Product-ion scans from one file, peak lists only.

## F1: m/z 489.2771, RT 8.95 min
283.1103: 100 / 489.2773: 44

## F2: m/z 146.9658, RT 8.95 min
101.9809: 29 / 146.9658: 100

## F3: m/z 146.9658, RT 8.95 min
61.9879: 100

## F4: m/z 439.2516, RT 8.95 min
101.9809: 29 / 146.9658: 100 / 437.2569: 2 / 439.2516: 44

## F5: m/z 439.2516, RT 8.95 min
99.9258: 20 / 115.9207: 12 / 116.9285: 29 / 309.3157: 1 / 409.2415: 1 /
427.2512: 1 / 439.2520: 100

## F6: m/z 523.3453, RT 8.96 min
99.9257: 21 / 115.9206: 13 / 116.9285: 26 / 523.3461: 100

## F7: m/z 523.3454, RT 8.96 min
101.9809: 29 / 124.0015: 2 / 124.9967: 15 / 129.9756: 21 / 146.9658: 100 /
355.1579: 17 / 356.1599: 4 / 381.1734: 6 / 383.1892: 16 / 384.1917: 4 /
437.2569: 2 / 439.2516: 44 / 440.2540: 14 / 441.2571: 3 / 493.2620: 3 /
495.2570: 53 / 496.2596: 22 / 497.2621: 4 / 523.3454: 15

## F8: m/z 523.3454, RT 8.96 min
99.9258: 21 / 115.9208: 13 / 116.9286: 28 / 523.3463: 100

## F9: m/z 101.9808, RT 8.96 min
101.9809: 100

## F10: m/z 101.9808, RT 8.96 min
61.9879: 100 / 99.9257: 93

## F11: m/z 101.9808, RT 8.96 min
61.9879: 100 / 99.9258: 81

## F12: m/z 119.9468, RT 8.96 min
116.9521: 8 / 119.9468: 100

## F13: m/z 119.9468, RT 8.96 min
61.9880: 100

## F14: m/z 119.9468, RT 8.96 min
61.9879: 100

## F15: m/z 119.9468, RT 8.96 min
61.9879: 100

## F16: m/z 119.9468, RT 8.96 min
61.9879: 100

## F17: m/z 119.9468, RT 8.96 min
61.9879: 100

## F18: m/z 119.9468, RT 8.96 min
61.9879: 100

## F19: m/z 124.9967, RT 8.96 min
101.9809: 100 / 102.9567: 16 / 104.9537: 7 / 124.9967: 52

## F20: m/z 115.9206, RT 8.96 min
97.9312: 1 / 98.9391: 1 / 99.9257: 17 / 100.9259: 2 / 100.9336: 12 /
101.9240: 1 / 101.9337: 1 / 113.9262: 5 / 115.9207: 100

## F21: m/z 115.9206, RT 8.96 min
99.9258: 21 / 115.9206: 100

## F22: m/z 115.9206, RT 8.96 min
99.9257: 21 / 115.9206: 100

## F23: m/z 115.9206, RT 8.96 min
99.9258: 21 / 115.9207: 100

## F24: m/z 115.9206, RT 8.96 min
99.9258: 21 / 115.9208: 100

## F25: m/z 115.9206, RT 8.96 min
99.9257: 20 / 115.9207: 100

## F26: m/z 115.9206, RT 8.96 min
99.9257: 20 / 115.9206: 100

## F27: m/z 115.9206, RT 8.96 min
99.9258: 20 / 115.9207: 100

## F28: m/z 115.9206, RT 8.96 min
99.9258: 21 / 115.9208: 100

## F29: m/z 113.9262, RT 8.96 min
97.9312: 5 / 98.9391: 4 / 99.9257: 100 / 100.9259: 12 / 100.9336: 70 /
101.9240: 3 / 101.9337: 8 / 102.9319: 2 / 113.9262: 31

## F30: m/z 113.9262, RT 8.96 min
69.9987: 1 / 97.9312: 21 / 113.9261: 100
